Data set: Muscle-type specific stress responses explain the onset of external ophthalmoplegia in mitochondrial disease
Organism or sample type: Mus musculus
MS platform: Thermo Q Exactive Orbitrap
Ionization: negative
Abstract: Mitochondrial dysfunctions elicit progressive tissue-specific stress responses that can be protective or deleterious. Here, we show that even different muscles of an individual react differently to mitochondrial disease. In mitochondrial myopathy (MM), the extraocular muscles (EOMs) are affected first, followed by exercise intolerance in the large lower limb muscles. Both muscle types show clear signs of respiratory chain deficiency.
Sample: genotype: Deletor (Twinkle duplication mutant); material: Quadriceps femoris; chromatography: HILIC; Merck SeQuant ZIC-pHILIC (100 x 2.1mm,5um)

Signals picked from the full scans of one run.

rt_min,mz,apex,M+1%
1.20,484.850,3.5e5,-
1.28,56.996,4.1e6,-
1.30,129.056,4.8e5,-
1.32,61.006,8.6e6,-
1.32,440.861,4.3e5,-
1.34,60.980,6.8e6,-
1.34,60.987,1.2e6,-
1.38,60.988,1.7e6,-
1.38,60.955,5.0e5,-
1.38,115.040,2.6e5,-
1.40,56.996,4.7e6,-
1.40,60.010,9.3e5,-
1.42,378.886,4.5e5,-
1.42,188.935,3.3e5,-
1.44,124.002,7.7e5,-
1.48,84.009,8.4e5,-
1.48,440.861,5.2e5,-
1.52,60.955,4.6e5,-
1.52,440.887,3.1e5,-
1.54,60.942,9.8e5,-
1.56,85.030,3.1e5,-
1.58,400.868,1.3e6,-
1.58,312.914,7.0e5,-
1.58,100.002,4.7e5,-
1.58,347.886,4.2e5,-
1.62,268.924,2.2e5,-
1.68,61.006,6.5e6,-
1.68,60.998,1.7e6,-
1.68,91.040,3.7e5,-
1.74,130.087,6.3e5,-
1.76,311.296,1.9e6,-
1.76,121.041,4.3e5,-
1.80,297.280,2.2e6,-
1.80,325.184,1.7e6,-
1.80,402.269,1.1e6,-
1.81,61.005,6.4e6,-
1.81,353.200,6.0e5,-
1.83,255.339,3.0e6,-
1.83,311.169,2.5e6,-
1.83,291.200,2.4e6,-
1.83,339.200,1.4e6,-
1.83,305.216,1.4e6,-
1.83,336.328,1.2e6,-
1.83,312.299,5.8e5,-
1.85,265.148,4.7e6,-
1.85,281.249,3.4e6,-
1.85,255.251,2.9e6,-
1.85,277.184,2.8e6,32
1.85,341.270,1.2e6,-
1.85,641.574,1.2e6,-
1.85,297.153,9.6e5,-
1.87,539.504,4.8e6,29
1.87,255.215,4.0e6,-
1.87,255.346,3.1e6,-
1.87,613.544,2.6e6,32
1.87,283.281,2.0e6,-
1.87,279.233,1.4e6,-
1.87,253.218,1.1e6,-
1.89,295.228,2.4e6,-
1.89,63.810,2.0e6,-
1.89,319.228,1.3e6,-
1.91,311.223,3.4e6,-
1.91,283.228,2.0e6,-
1.91,325.275,1.8e6,-
1.91,339.216,1.2e6,-
1.91,199.053,1.2e6,-
1.91,170.131,1.0e6,-
1.91,435.251,1.0e6,-
1.91,329.270,9.9e5,-
1.91,483.442,9.0e5,-
1.91,311.259,8.4e5,-
1.91,585.510,8.3e5,-
1.93,309.171,4.9e6,-
1.93,357.301,2.5e6,-
1.93,236.105,2.0e6,-
1.93,285.243,2.0e6,-
1.93,221.155,1.3e6,-
1.93,282.252,7.8e5,-
1.93,267.233,6.6e5,-
1.95,61.006,7.5e6,-
1.95,163.124,2.4e6,-
1.95,418.318,1.3e6,-
1.95,220.147,1.3e6,-
1.95,401.291,1.2e6,-
1.95,355.286,8.7e5,-
1.95,256.346,8.0e5,-
1.97,60.980,6.2e6,-
1.97,313.239,3.0e6,-
1.97,227.165,1.6e6,-
1.97,257.212,1.5e6,-
1.97,285.207,1.1e6,-
1.99,315.254,3.1e6,32
1.99,241.181,2.2e6,-
1.99,243.196,2.1e6,-
1.99,193.091,1.6e6,-
1.99,283.192,1.4e6,-
1.99,327.254,1.1e6,-
1.99,233.430,9.3e5,-
1.99,213.186,8.2e5,-
2.01,199.170,2.1e6,-
